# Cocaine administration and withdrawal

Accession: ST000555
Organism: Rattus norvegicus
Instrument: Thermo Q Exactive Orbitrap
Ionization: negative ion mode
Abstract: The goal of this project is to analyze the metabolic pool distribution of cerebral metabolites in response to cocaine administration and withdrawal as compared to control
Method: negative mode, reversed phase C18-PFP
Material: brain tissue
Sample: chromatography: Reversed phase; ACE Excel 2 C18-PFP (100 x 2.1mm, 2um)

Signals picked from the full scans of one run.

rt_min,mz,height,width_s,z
0.62,399.1,6.9e4,3,-
0.62,666.9,6.7e4,2,-
0.62,218.1,6.4e4,2,-
0.63,195.0,2.5e6,2,1
0.64,165.0,2.5e5,2,1
0.64,135.0,1.9e5,2,-
0.65,124.0,4.9e5,3,1
0.65,245.0,2.1e5,2,1
0.65,104.0,2.0e5,2,-
0.65,236.1,9.2e4,2,-
0.65,344.9,6.1e4,4,-
0.66,89.0,2.0e6,2,1
0.66,214.1,7.9e5,2,1
0.66,88.0,5.5e5,2,-
0.66,145.1,2.1e5,3,-
0.66,311.0,6.9e4,2,1
0.66,291.1,6.0e4,2,-
0.66,117.0,6.6e4,4,-
0.67,118.0,6.6e5,2,-
0.67,298.1,4.1e5,2,1
0.67,305.1,2.8e5,2,1
0.67,268.0,1.5e5,2,-
0.67,269.1,1.3e5,2,-
0.67,275.1,1.3e5,2,-
0.67,304.1,9.4e4,2,-
0.67,401.0,9.2e4,2,1
0.67,276.2,9.2e4,2,-
0.68,332.2,1.7e5,3,-
0.68,184.1,1.2e5,2,-
0.68,393.9,1.1e5,2,1
0.68,318.0,1.0e5,3,1
0.68,286.0,7.8e4,3,-
0.68,93.1,6.2e4,2,-
0.68,260.9,6.0e4,3,-
0.68,179.0,2.2e6,2,1
0.68,186.0,9.1e5,2,1
0.68,366.1,5.4e5,2,1
0.68,359.0,4.8e5,2,1
0.68,185.1,3.3e5,2,-
0.68,325.1,2.9e5,2,1
0.68,119.0,2.3e5,2,1
0.68,373.1,1.9e5,2,1
0.68,161.0,1.7e5,3,-
0.68,365.3,1.6e5,2,-
0.68,101.0,1.2e5,3,1
0.68,113.0,1.2e5,3,1
0.68,404.0,1.1e5,2,1
0.68,372.1,1.1e5,2,-
0.68,225.0,1.0e5,2,1
0.68,232.1,7.3e4,2,-
0.68,279.0,6.8e4,3,-
0.68,262.8,6.5e4,2,-
0.68,143.0,6.0e4,3,-
0.68,105.0,5.7e4,2,-
0.68,381.0,5.6e4,2,-
0.69,397.0,9.5e4,2,1
0.69,435.9,6.0e4,4,-
0.69,222.1,5.5e4,2,-
0.70,344.0,2.3e5,2,-
0.70,164.1,2.1e5,2,-
0.70,351.1,1.6e5,2,-
0.70,250.0,1.3e5,2,-
0.70,87.0,9.4e4,2,-
0.70,155.0,6.2e5,1,1
0.70,376.1,1.5e5,1,-
0.70,308.1,1.3e5,1,1
0.70,315.1,1.0e5,1,-
0.70,353.1,9.3e4,1,-
0.71,173.1,4.0e5,3,1
0.71,128.0,3.9e5,2,-
0.71,347.1,9.0e4,2,-
0.71,165.0,7.5e4,2,-
0.71,689.0,5.9e4,2,1
0.72,515.1,7.6e4,4,1
0.72,357.1,7.0e4,2,-
0.72,167.0,4.8e6,2,1
0.72,335.0,1.8e6,2,1
0.73,91.0,2.7e6,2,1
0.73,135.0,5.7e5,2,1
0.73,183.0,1.1e5,2,-
0.73,322.0,6.4e4,4,-
0.73,779.8,6.3e4,2,1
0.74,154.0,5.9e5,3,-
0.74,509.0,2.0e5,3,1
0.74,438.0,6.9e4,2,-
0.74,953.9,6.0e4,2,1
0.74,496.1,1.4e5,3,1
0.74,612.0,9.3e4,2,1
0.75,341.0,5.0e5,3,1
0.75,683.0,1.3e5,2,1
0.75,786.0,7.4e4,2,1
0.75,323.1,6.9e4,3,-
0.75,207.8,6.3e4,3,1
0.76,114.0,5.5e5,2,1
0.76,375.0,1.2e5,2,1
0.76,129.0,6.6e4,3,1
0.77,166.0,8.6e4,2,-
0.77,362.1,6.2e4,2,1
0.77,158.1,6.0e4,2,-
0.78,347.1,1.0e5,2,1
0.79,174.1,5.9e4,2,-
0.80,408.0,5.9e4,2,1
0.80,316.1,5.7e4,3,1
0.81,253.1,1.1e6,2,1
0.81,507.0,1.2e5,2,1
0.81,427.1,1.2e5,2,1
0.82,173.1,1.7e5,2,-
0.83,677.1,8.8e4,2,1
0.84,503.1,6.5e5,4,1
0.86,389.1,1.6e5,2,1
0.86,197.1,6.9e4,2,1
0.87,116.0,6.1e5,2,1
0.87,196.1,8.4e4,2,-
0.89,179.0,1.6e5,2,1
0.90,304.0,1.2e5,3,1
0.93,151.0,7.2e5,2,1
0.94,382.1,5.9e5,2,1
0.94,665.1,4.1e5,2,1
0.94,817.1,1.6e5,2,1
0.94,533.8,1.1e5,2,1
0.97,415.2,8.1e4,4,1
0.98,190.0,8.6e4,2,1
1.01,160.0,7.9e4,2,-
1.01,665.1,4.0e5,3,1
1.01,283.1,7.9e4,2,1
1.03,305.0,7.7e4,2,1
1.03,226.1,6.7e4,2,1
1.05,111.0,1.1e5,2,-
1.05,181.0,1.2e5,3,1
1.05,366.1,7.2e4,2,1
1.06,243.1,1.0e5,3,1
1.08,151.0,6.2e5,2,1
1.09,148.0,2.5e5,2,1
1.09,349.2,9.4e4,3,1
1.09,979.1,8.8e4,2,1
1.10,976.1,7.1e4,2,1
1.13,122.0,9.6e4,2,1
1.15,827.1,8.3e5,3,1
1.15,755.1,1.2e5,2,1
1.20,346.1,9.5e4,2,1
1.24,168.0,8.4e4,2,1
1.24,963.0,5.6e4,2,1
1.25,135.0,1.2e5,3,1
1.30,989.1,8.4e5,4,1
1.31,223.1,6.1e4,2,1
1.32,242.0,1.7e5,2,1
1.38,737.3,1.1e5,2,1
1.38,236.1,9.1e4,1,1
1.39,130.0,8.5e5,2,1
1.39,818.4,2.9e5,2,1
1.39,329.1,7.5e4,2,1
1.40,899.3,1.7e5,2,-
1.40,900.0,1.3e5,2,-
1.40,981.1,8.4e4,3,1
1.40,278.1,3.1e5,2,1
1.40,557.1,2.2e5,2,1
1.40,980.4,1.8e5,2,-
1.41,318.0,8.2e4,2,1
1.43,522.0,9.7e4,2,1
1.43,438.0,7.8e4,1,1
1.43,243.0,1.4e6,2,1
1.43,486.9,6.9e5,2,1
1.43,111.0,4.8e5,2,-
1.43,587.9,2.8e5,1,1
1.43,344.1,1.7e5,2,1
1.43,393.1,9.2e4,2,1
1.44,133.0,8.3e5,2,1
1.44,377.1,8.2e4,2,1
1.45,130.1,1.2e6,2,1
1.45,374.0,1.8e5,2,1
1.45,179.0,1.0e5,2,1
1.45,423.0,8.5e4,2,1
1.45,462.0,1.1e5,1,1
1.46,310.0,8.4e4,2,1
1.47,218.1,1.8e6,2,1
1.47,437.0,5.9e5,2,1
1.47,232.0,6.3e4,1,1
1.47,476.1,5.6e4,2,1
1.49,204.0,1.1e5,2,1
1.49,384.2,7.7e4,2,1
1.50,247.1,7.5e4,3,-
1.51,443.2,2.2e5,2,1
1.53,314.1,7.5e4,2,1
1.54,216.0,5.9e4,2,1
1.56,405.1,1.9e5,2,1
1.56,673.1,1.1e5,1,1
1.57,267.1,2.2e6,2,1
1.57,535.0,2.9e5,2,1
1.57,802.8,2.1e5,1,1
1.57,275.1,1.1e5,2,1
1.60,283.1,1.8e5,3,1
1.60,380.2,1.3e5,2,1
1.61,412.1,9.5e4,1,1
1.62,282.1,7.0e5,2,-
1.62,170.0,7.1e4,1,-
1.62,565.1,6.8e4,2,1
1.62,848.0,6.5e4,2,1
1.63,203.0,7.3e4,2,1
1.67,344.0,6.1e4,2,1
1.67,274.1,9.9e4,2,1
